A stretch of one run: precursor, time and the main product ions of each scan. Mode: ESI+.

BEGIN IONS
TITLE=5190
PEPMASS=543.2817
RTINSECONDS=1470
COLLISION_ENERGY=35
533.9750 24
525.0355 100
507.4169 21
498.7488 17
489.2662 13
469.1185 16
461.8067 17
457.6698 13
443.6514 17
402.1826 46
393.3562 13
381.0913 20
349.1921 20
327.2478 13
307.1188 11
295.2784 38
277.2598 27
233.1697 13
END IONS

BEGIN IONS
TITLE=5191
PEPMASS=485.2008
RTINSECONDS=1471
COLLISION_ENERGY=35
467.1624 100
466.4924 15
457.8033 6
448.9853 21
444.0799 6
441.3713 31
412.8014 7
400.7640 7
398.1410 10
364.0633 6
361.4250 6
360.0690 7
323.0880 13
311.2139 9
237.0581 79
219.1625 33
206.0627 6
201.1260 10
END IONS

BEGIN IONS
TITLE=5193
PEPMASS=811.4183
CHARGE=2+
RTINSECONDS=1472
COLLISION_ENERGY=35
1222.5029 10
1166.6725 8
1165.5742 24
1164.5814 6
1066.4912 10
1065.5626 6
794.0506 10
793.2642 4
788.5401 23
737.4825 50
736.7165 100
728.1084 7
723.6558 6
722.8077 13
680.9892 20
680.2603 52
667.0327 7
666.2109 14
END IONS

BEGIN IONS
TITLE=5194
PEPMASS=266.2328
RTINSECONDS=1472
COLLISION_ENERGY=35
257.2787 4
249.1933 7
248.1312 4
239.0990 4
238.0139 100
227.1674 3
223.0269 3
221.1295 3
220.0105 2
202.9783 4
202.0091 55
197.0219 2
194.9647 3
174.9226 6
174.0231 2
167.1042 4
165.9809 14
END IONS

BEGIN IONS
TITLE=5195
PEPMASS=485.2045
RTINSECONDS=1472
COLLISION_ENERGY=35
477.0928 11
476.0906 12
466.9781 89
466.3526 10
457.3391 8
449.0006 25
444.0425 6
441.3731 31
424.3324 5
404.2070 8
308.7540 11
237.1535 100
219.1710 66
201.1138 8
191.0906 18
173.0937 5
163.1189 9
145.1491 11
END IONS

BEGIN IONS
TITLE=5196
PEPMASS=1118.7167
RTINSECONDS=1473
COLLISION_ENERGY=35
1100.2870 39
1086.3115 94
1075.4932 43
1037.4312 93
1031.5327 52
937.5636 100
923.9742 66
912.5155 33
906.0508 60
870.4387 44
852.3485 39
827.7040 77
803.4138 43
792.6268 35
731.8079 32
671.0636 22
632.0040 26
478.3618 36
END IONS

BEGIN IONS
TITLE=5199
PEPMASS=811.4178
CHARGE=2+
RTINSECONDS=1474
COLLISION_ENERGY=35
1222.5494 8
1166.4618 7
1165.4921 20
1164.4868 8
1066.4563 7
1065.4487 5
794.0131 11
793.2961 8
788.5103 28
737.5721 35
736.7715 100
727.8372 4
723.5870 5
722.8273 13
681.0200 14
680.2407 56
666.9011 5
666.2607 14
END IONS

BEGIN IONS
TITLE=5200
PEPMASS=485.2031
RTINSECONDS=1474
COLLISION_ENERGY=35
475.9783 8
468.2040 5
466.8990 100
449.0175 23
443.0503 4
441.3621 19
431.1187 8
408.7536 4
404.1308 4
403.0280 6
395.1854 4
323.0877 4
237.1423 91
219.2479 44
201.2139 13
191.1025 17
177.0873 6
159.0247 5
END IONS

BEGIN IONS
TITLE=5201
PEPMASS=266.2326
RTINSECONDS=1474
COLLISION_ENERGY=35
256.7145 5
249.2587 2
239.0726 8
237.9780 100
229.8955 4
220.9798 3
219.8479 3
218.2538 2
203.0485 3
202.0899 62
195.1399 5
173.8936 6
167.1681 7
166.1557 19
END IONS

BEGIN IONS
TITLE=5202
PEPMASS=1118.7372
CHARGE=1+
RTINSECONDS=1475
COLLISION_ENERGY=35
1100.1465 28
1086.0769 86
1082.1179 11
999.9097 100
970.5903 19
964.4961 21
956.4828 72
939.6327 20
938.6826 11
928.6875 9
924.6459 7
822.9077 37
776.2162 14
747.4930 9
692.4196 12
672.3485 13
645.1781 15
424.3959 22
END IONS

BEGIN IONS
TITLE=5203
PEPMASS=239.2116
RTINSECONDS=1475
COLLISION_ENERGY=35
229.8305 28
227.2129 12
222.2274 45
221.1192 100
206.0940 21
203.8397 19
203.1090 99
201.9947 26
194.8943 15
193.9289 13
169.1977 20
168.0386 35
163.1223 17
153.1624 13
145.1459 18
115.0667 23
95.1252 12
91.0129 19
END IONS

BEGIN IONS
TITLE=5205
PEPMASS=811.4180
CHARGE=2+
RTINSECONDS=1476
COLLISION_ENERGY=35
1222.4978 6
1166.5743 4
1165.5103 16
1164.5322 7
1066.4763 5
1065.5325 4
995.5035 4
802.1074 4
793.6923 9
788.5226 19
738.0015 4
736.9335 100
728.1566 3
722.8477 9
680.9971 13
680.2360 36
667.0651 3
666.2621 12
END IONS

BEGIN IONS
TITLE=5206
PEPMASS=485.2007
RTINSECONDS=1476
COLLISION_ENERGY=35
475.8402 12
467.0467 100
463.2337 9
454.5083 11
448.8342 19
441.1045 14
436.9279 7
415.8202 8
405.8803 11
404.8284 8
404.0259 11
395.1853 9
372.7822 9
323.1181 9
237.1244 67
219.2017 28
177.0459 8
173.1147 7
END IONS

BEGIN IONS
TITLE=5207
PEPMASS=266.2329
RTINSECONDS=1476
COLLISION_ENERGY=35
249.2769 5
248.2734 10
239.0748 5
237.9662 100
214.8568 3
209.0528 2
202.9294 3
201.9709 59
195.0859 4
176.1170 2
174.8770 2
174.0442 5
167.1333 5
166.0670 11
END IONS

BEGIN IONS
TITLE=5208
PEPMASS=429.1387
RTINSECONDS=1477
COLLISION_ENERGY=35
411.4174 17
410.7784 12
410.1040 9
404.4119 3
402.4729 4
393.3219 7
340.2317 100
338.1697 4
327.3313 3
311.3688 5
308.2032 18
285.3536 3
271.1311 4
267.1916 4
263.3109 4
251.2784 4
243.0317 5
189.0992 3
END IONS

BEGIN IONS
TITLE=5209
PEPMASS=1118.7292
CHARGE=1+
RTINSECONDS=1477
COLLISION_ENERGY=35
1089.7115 22
1086.3986 100
1056.3760 20
1029.2437 18
961.2102 37
956.3484 89
938.2472 15
924.4539 13
912.3950 30
886.3188 45
831.0920 19
794.4779 100
791.3954 13
758.2073 14
639.3287 31
601.0800 17
518.9897 16
357.0640 22
END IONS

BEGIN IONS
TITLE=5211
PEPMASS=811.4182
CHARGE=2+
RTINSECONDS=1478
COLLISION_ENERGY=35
1222.5645 7
1166.4940 4
1165.5577 17
1164.5706 9
1066.4954 8
1065.3667 4
995.3699 4
802.0991 5
793.7690 14
788.4831 24
737.5891 33
736.7637 100
728.5361 5
722.9839 15
680.8900 15
680.2130 56
671.5687 4
666.2194 12
END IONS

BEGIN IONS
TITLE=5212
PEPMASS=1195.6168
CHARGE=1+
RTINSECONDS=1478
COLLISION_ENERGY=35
1159.7135 13
1149.6459 100
1033.4471 49
1011.5140 11
991.0300 9
904.7446 11
893.0570 8
811.1123 13
686.9520 13
542.1205 7
528.0618 9
END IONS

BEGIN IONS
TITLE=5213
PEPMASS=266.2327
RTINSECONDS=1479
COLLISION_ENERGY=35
257.7408 3
256.9997 3
249.1385 11
248.1728 13
239.1744 3
238.0148 100
222.9913 4
221.2230 5
202.0786 56
174.0612 9
166.9930 4
166.0153 11
138.0667 3
END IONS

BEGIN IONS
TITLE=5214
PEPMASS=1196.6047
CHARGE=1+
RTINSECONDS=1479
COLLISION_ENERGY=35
1178.3815 60
1160.3318 78
1154.7572 28
1096.8094 100
1064.3159 49
1034.1877 45
877.7656 30
810.5187 18
802.5201 52
790.3796 22
681.1499 26
496.9230 30
END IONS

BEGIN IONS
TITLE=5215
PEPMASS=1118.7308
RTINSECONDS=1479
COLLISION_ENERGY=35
1100.3834 20
1086.4296 83
997.6904 22
972.5172 11
956.3079 100
955.0245 8
947.7672 16
938.4150 6
920.2643 7
851.4683 6
794.0978 5
792.9633 4
775.3279 7
766.3309 6
744.1685 4
739.1323 6
709.0149 42
646.1035 9
END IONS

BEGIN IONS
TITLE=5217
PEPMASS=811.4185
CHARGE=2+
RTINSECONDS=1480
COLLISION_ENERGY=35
1222.4948 9
1166.4565 6
1165.4813 19
1164.4358 9
1066.4546 7
995.5251 5
802.2009 5
793.6838 12
788.5413 20
737.9940 4
736.9462 100
728.1260 5
723.4925 5
722.7639 10
680.5372 39
679.9290 18
667.0364 5
666.1572 10
END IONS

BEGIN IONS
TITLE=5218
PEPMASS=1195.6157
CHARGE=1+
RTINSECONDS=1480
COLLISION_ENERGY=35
1176.9955 31
1145.1470 30
1141.4901 19
1033.4019 9
1032.6084 100
1014.8324 28
923.1011 51
863.3346 14
852.2831 54
764.1161 50
700.5898 8
621.1746 33
589.1776 15
END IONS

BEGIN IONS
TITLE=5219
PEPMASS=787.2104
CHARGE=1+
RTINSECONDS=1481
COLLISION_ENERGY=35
769.2408 21
768.4926 59
750.8024 59
743.3992 100
733.0262 25
709.7507 25
701.1516 24
645.1237 32
611.2449 28
563.0246 98
545.3265 17
523.4178 17
520.9343 67
503.1376 26
423.3116 18
339.2047 26
315.3303 23
274.3210 22
END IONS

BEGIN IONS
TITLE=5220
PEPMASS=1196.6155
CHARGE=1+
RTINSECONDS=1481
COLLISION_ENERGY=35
1152.2720 100
1092.8229 5
1069.3733 6
1026.8418 9
1016.2642 8
999.6335 8
985.6766 6
958.4252 7
943.5210 6
897.8021 6
872.6031 19
854.4619 15
825.4949 9
822.1689 6
736.8910 20
698.4896 23
681.3445 51
527.1188 6
END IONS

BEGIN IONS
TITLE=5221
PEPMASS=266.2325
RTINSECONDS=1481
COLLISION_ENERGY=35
257.7805 8
257.1309 8
249.0444 4
248.0866 3
245.2320 2
243.9980 2
238.9835 8
237.9525 100
224.8367 2
222.8944 3
222.1172 3
202.0328 70
180.2318 3
174.9212 2
173.9095 11
167.0437 9
166.0710 12
138.1570 3
END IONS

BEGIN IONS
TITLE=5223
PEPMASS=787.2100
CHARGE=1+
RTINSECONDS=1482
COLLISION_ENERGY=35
768.9844 100
755.5627 23
751.0245 41
743.5230 40
733.1126 39
640.3460 25
625.5301 26
624.6040 17
563.3321 39
562.7048 23
544.9180 26
539.6233 32
525.3605 23
520.9893 42
508.3864 22
505.0822 18
380.8557 32
339.0473 53
END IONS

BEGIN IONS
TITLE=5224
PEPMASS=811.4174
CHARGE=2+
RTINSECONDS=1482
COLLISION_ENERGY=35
1222.4973 6
1166.4774 6
1165.5298 19
1164.5344 7
1066.4756 6
1065.5273 5
793.7817 7
789.1100 8
788.3113 14
737.9924 4
736.9736 100
736.3143 13
728.5457 3
722.9327 15
680.5220 39
679.8798 13
667.0139 3
666.3007 11
END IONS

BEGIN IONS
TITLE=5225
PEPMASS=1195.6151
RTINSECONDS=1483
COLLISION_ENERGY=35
1145.3752 21
1033.1641 69
973.9030 39
948.2366 21
878.0775 16
871.3578 100
853.4086 50
794.4720 67
748.1518 79
724.2926 49
714.3932 46
541.2814 39
END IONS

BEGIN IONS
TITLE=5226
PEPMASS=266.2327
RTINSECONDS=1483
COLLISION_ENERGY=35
251.0011 3
237.9665 100
236.0076 3
227.7854 3
224.9442 3
220.2671 2
203.0235 5
202.0121 53
174.1321 5
167.1194 11
166.1173 15
138.1025 4
END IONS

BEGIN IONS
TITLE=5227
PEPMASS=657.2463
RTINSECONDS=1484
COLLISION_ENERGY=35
639.0870 100
621.1777 21
575.3730 2
END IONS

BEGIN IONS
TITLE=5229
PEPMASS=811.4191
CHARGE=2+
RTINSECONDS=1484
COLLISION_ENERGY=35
1222.4958 10
1166.4395 6
1165.5215 19
1164.7111 10
1066.4352 9
1065.4268 4
802.0424 5
793.8625 9
793.1599 4
788.5298 27
737.4612 33
736.7556 100
728.4623 5
727.7711 4
722.9883 14
681.0693 18
680.2350 58
666.2610 11
END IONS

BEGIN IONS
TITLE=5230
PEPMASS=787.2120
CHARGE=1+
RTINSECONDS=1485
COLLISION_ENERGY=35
769.2712 47
768.1818 28
750.9216 20
743.3812 100
741.4890 17
730.3137 25
701.5136 22
629.2460 18
625.2955 27
623.9331 21
593.0153 24
553.4168 32
548.6829 17
545.1479 21
538.6249 31
521.0167 61
505.1410 20
381.3171 33
END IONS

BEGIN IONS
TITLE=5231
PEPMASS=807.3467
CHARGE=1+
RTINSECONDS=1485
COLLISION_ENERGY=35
789.2784 29
775.2629 100
757.2492 40
739.3329 5
731.0501 5
721.2419 5
684.1865 8
666.1817 4
652.2702 10
645.1932 25
634.2097 5
613.2233 29
END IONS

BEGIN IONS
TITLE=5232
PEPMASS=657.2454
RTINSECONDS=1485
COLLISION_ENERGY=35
639.0019 100
621.0783 22
482.1620 3
466.0421 4
195.1146 3
END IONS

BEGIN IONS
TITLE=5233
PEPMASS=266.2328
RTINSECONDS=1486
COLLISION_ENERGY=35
257.7954 2
256.7971 2
251.1073 2
249.2332 5
238.0288 100
223.0065 3
203.0061 3
201.9930 61
174.0203 8
167.1147 8
166.0807 11
138.0657 3
END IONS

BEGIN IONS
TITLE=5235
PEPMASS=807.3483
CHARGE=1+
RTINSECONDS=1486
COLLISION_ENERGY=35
789.2145 12
775.2067 100
757.1786 20
739.1481 3
731.1766 2
684.1673 8
652.2748 6
645.1204 27
613.1805 30
END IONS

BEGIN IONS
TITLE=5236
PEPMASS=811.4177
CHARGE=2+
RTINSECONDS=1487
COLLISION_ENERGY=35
1222.5432 7
1221.6932 5
1166.5667 7
1165.5176 18
1164.5149 7
1066.4858 8
1065.4708 5
802.0983 5
794.0883 8
788.5312 23
737.5316 38
736.8023 100
728.2253 7
722.9824 16
680.4942 52
679.8376 10
667.0724 5
666.2116 11
END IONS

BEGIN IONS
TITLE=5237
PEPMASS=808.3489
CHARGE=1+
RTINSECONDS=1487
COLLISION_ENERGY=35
790.1817 8
776.1381 100
758.2791 11
740.2209 2
685.1923 6
653.2673 5
646.2147 16
645.3432 5
614.1877 24
613.1468 6
END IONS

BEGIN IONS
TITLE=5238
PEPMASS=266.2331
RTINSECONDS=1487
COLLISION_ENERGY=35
258.2349 3
251.0982 2
249.1495 53
248.0853 6
239.0457 4
237.9185 100
229.9271 2
223.0866 3
220.1893 5
203.1239 4
201.9900 49
195.2480 2
175.1104 2
173.9817 8
167.1241 6
165.9356 10
138.1169 3
119.0687 4
END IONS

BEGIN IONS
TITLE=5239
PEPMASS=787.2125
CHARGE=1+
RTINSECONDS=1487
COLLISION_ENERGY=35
768.9862 35
754.6741 17
743.3985 100
733.2980 22
727.0685 19
722.3725 17
666.7477 19
625.2848 33
624.3795 14
609.5165 28
597.0591 21
587.5414 16
521.0030 38
505.3110 18
502.9805 15
467.4300 16
283.2158 13
273.1073 16
END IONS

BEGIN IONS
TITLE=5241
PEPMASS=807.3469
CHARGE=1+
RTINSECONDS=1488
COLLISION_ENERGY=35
789.1565 3
775.2122 100
757.1716 6
684.1963 6
652.1703 6
645.1470 20
613.1740 32
522.1912 2
490.2169 2
END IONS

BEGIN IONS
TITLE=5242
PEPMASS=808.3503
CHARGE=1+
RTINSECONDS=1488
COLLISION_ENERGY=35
776.1838 100
758.3933 4
685.2053 4
653.2277 4
646.2741 13
645.2341 4
614.2127 27
613.2423 7
END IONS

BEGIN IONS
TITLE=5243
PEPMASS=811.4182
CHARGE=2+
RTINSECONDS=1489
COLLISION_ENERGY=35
1222.6279 7
1221.7035 5
1166.5806 7
1165.5784 22
1164.5969 11
1066.4728 8
1065.3833 6
794.4480 5
793.5826 14
788.5046 25
737.4763 37
736.7875 100
728.0743 7
722.9828 17
681.3830 5
680.4550 66
679.7653 11
666.2128 15
END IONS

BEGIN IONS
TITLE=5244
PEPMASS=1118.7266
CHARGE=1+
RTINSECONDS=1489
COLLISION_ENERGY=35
1100.2874 29
1086.3318 100
1069.2383 18
1068.6051 57
964.6234 43
956.4836 88
938.2518 76
937.4319 57
922.2866 76
912.2482 22
794.4471 74
791.3817 22
781.1465 58
776.4788 29
741.5399 40
722.2984 31
651.2355 69
391.3417 20
END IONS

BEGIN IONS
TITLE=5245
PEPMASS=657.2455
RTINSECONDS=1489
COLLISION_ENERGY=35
639.1440 100
638.3604 12
629.3890 3
621.0253 26
576.0712 2
482.1426 5
481.2485 4
466.2609 4
437.0456 2
436.2257 4
195.2260 3
END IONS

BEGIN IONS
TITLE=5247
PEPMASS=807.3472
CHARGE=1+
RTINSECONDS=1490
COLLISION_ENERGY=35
775.1932 100
757.2872 2
684.1788 5
652.1421 5
645.2037 15
613.1862 29
END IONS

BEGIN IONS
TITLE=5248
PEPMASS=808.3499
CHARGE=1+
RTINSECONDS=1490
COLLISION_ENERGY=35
776.1627 100
758.2065 3
685.3651 4
653.1720 4
646.2132 13
645.2605 2
614.2140 27
613.3246 7
END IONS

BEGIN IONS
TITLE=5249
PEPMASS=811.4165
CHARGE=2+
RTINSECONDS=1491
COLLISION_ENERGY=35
1222.5596 6
1221.6418 4
1166.5681 5
1165.4663 12
1164.4847 5
1066.4452 5
802.0888 3
794.3771 4
793.6861 9
789.0151 7
788.3303 13
737.9537 3
736.8779 100
728.2029 5
723.0062 13
680.3409 48
666.8691 4
666.2372 9
END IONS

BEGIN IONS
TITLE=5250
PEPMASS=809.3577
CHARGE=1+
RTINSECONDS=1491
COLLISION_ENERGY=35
791.2967 3
777.2265 100
776.2543 45
775.5306 6
759.0983 4
686.1402 6
685.2570 3
654.2897 3
653.0316 4
647.2548 11
646.2578 10
645.2430 2
615.2903 24
614.2529 24
613.1862 7
END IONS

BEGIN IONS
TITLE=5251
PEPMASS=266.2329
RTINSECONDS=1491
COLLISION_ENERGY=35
257.7311 6
257.0848 4
251.0356 2
249.1252 12
239.0025 7
238.0501 100
223.0752 4
220.2710 4
212.0654 2
202.9619 3
202.0058 63
194.9339 6
183.8354 3
173.9686 5
167.0054 6
165.9825 15
137.9679 3
119.0581 4
END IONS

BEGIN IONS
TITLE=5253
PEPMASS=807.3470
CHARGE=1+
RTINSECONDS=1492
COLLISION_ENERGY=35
789.1730 2
775.1695 100
757.3577 3
684.1428 6
652.1772 4
645.1384 13
613.2156 31
END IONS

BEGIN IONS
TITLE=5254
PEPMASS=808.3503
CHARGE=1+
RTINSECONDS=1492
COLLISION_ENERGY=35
776.1268 100
758.2171 3
685.1697 3
653.1730 4
646.2134 11
645.2756 3
614.2690 24
613.1508 6
END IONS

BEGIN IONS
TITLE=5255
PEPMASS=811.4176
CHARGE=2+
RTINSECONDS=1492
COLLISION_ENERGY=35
1222.6091 8
1221.5692 4
1166.5471 6
1165.5309 19
1164.6295 12
1066.5106 7
1065.4714 5
995.4539 4
793.6627 11
788.5245 24
737.4328 31
736.7791 100
723.4246 5
722.7978 13
680.9776 19
680.2485 55
666.9109 4
666.1910 10
END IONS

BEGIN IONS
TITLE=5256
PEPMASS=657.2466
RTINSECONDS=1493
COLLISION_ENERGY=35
638.9752 100
627.9446 2
627.0609 2
625.2255 3
621.1347 20
613.2838 2
610.5563 5
575.7253 3
486.2303 4
481.9268 4
481.2501 3
466.3466 8
445.4735 2
436.9579 3
195.0461 5
END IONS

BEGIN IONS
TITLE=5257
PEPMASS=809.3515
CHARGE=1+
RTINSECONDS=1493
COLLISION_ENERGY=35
791.3104 4
780.3719 4
777.3077 100
776.3747 20
775.4370 4
759.2819 4
741.2675 2
686.3376 4
685.4122 2
654.2693 3
647.1061 13
646.1667 4
615.2647 18
614.2408 16
613.2553 4
END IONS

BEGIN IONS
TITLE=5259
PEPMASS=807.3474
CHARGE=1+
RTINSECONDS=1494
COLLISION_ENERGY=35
789.1923 5
775.1889 100
757.2540 6
684.1435 5
652.1738 5
645.1425 19
613.1733 31
END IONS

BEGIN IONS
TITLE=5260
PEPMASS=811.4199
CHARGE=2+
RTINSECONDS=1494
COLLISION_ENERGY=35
1222.6191 5
1221.5928 3
1166.5431 5
1165.4944 14
1164.5664 7
1066.4426 5
1065.4370 3
994.6521 3
793.6473 7
788.6024 19
737.9210 5
736.9247 100
728.6518 4
722.8129 9
680.8902 11
680.2331 40
666.9335 3
666.1286 9
END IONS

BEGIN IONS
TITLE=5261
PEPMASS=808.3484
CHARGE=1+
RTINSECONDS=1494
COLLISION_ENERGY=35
790.2985 5
776.2108 100
758.3365 5
757.7271 2
740.2589 3
685.2610 4
653.1663 4
646.1939 17
645.1797 4
614.2082 27
613.3204 10
END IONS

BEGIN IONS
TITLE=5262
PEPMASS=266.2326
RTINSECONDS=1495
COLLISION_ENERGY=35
249.1194 25
248.1708 10
239.0422 7
238.0310 100
236.1962 3
230.2419 4
225.0608 4
221.1982 3
219.9606 3
216.1779 3
201.9642 63
173.9953 8
167.1143 5
166.1626 13
138.1236 4
END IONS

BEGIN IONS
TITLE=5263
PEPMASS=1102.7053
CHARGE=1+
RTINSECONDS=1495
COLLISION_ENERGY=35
1084.4993 47
1074.3433 10
1044.3284 28
989.4445 8
893.3396 6
892.4335 10
835.3868 5
746.0663 5
666.2200 100
665.2794 68
648.3687 29
647.3566 17
608.4010 9
598.3745 5
515.4033 5
487.3399 10
486.3529 21
485.3429 20
END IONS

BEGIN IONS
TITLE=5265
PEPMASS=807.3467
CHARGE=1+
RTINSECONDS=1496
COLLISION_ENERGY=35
789.1442 8
775.2106 100
757.2461 11
739.1423 3
684.1674 8
652.2617 7
645.1437 43
644.4896 2
613.2064 46
595.3097 2
522.0989 3
490.1976 3
448.1684 2
END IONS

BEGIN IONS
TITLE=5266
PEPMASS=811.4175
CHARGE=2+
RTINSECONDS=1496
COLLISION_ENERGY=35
1222.5796 7
1166.5510 5
1165.5339 14
1164.4059 6
1066.4458 7
1065.4677 3
995.5026 3
793.5883 9
788.9356 7
788.3298 16
737.9161 5
736.9078 100
727.8359 3
723.5659 4
722.7949 8
680.5719 41
679.9472 12
666.3879 11
END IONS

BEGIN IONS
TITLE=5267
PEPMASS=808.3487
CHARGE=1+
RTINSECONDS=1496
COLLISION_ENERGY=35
790.3049 8
780.3868 2
776.1174 100
758.2975 9
757.6515 3
685.3636 4
653.2693 4
652.2387 3
646.2803 46
645.2635 11
614.1393 40
613.1265 12
596.3532 2
523.2217 2
493.3327 2
END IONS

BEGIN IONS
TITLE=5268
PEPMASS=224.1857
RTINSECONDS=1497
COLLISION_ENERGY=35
208.1467 3
207.0598 100
182.9505 8
END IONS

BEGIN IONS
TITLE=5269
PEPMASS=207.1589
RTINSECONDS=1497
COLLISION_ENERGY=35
151.0510 100
145.1463 31
133.0660 48
89.0405 22
END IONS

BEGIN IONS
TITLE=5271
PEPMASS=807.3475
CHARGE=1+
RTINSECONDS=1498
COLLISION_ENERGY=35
789.0878 8
775.2748 82
757.2089 14
739.1198 3
684.2604 5
652.1634 5
645.1906 100
627.2266 3
613.1851 60
595.2879 3
522.2625 3
492.1493 2
490.1360 3
END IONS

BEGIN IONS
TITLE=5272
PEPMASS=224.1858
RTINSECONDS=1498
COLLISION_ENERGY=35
208.1629 3
207.1055 100
182.9769 3
END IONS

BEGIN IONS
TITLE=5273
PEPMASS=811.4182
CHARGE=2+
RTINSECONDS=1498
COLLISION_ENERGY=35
1222.5396 10
1166.5378 6
1165.5642 19
1164.6575 10
1066.4463 6
793.9673 8
793.2762 4
788.5181 22
737.4274 46
736.7549 100
728.0008 6
723.5305 4
722.8173 12
680.9803 16
680.2186 48
666.9725 6
666.3207 9
308.2654 3
END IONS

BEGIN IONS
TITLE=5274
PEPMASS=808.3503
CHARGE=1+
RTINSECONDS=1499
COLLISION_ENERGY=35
791.3927 4
790.4305 7
789.8229 4
780.4556 8
776.2231 91
775.5240 11
758.3831 19
740.0638 5
697.4905 3
685.2911 8
653.2048 5
646.2544 100
645.3209 32
614.1964 65
613.1691 22
596.2634 6
523.2635 8
522.3347 5
END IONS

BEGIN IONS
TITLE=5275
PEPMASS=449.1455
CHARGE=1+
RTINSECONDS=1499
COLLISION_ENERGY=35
439.7385 9
431.3115 100
430.3907 94
421.2288 76
420.5023 22
402.8994 16
390.2423 12
374.1524 6
358.6920 23
345.0533 7
340.7098 16
313.3672 27
312.0365 22
298.2277 30
297.1461 10
296.2281 13
285.1632 47
284.0700 71
END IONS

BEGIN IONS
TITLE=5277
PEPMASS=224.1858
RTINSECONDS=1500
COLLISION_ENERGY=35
207.0683 100
END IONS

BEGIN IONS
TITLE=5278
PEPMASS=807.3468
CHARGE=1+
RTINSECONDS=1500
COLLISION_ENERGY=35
789.2365 14
775.1677 88
757.2029 20
739.3220 3
731.1902 3
684.2101 5
652.1048 6
645.1447 100
627.2536 2
613.2786 59
612.6701 3
595.2097 4
522.0132 6
492.2661 3
490.1699 4
END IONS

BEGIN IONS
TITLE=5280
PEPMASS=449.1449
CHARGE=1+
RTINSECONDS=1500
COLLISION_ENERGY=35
439.9983 21
432.0187 15
431.3930 100
430.7777 55
421.0728 57
416.2940 18
405.2357 14
396.3808 17
375.2917 14
367.6830 59
325.1441 28
313.2567 58
298.1925 73
296.1093 29
287.2167 26
285.2303 74
203.2092 18
137.1721 25
END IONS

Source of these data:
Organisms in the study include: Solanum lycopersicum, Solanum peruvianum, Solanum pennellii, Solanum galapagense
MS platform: LTQ-FT (Thermo Fisher Scientific)
Sample: organism: Solanum pimpinellifolium; tissue: fruit; cultivar: LA1589
Study: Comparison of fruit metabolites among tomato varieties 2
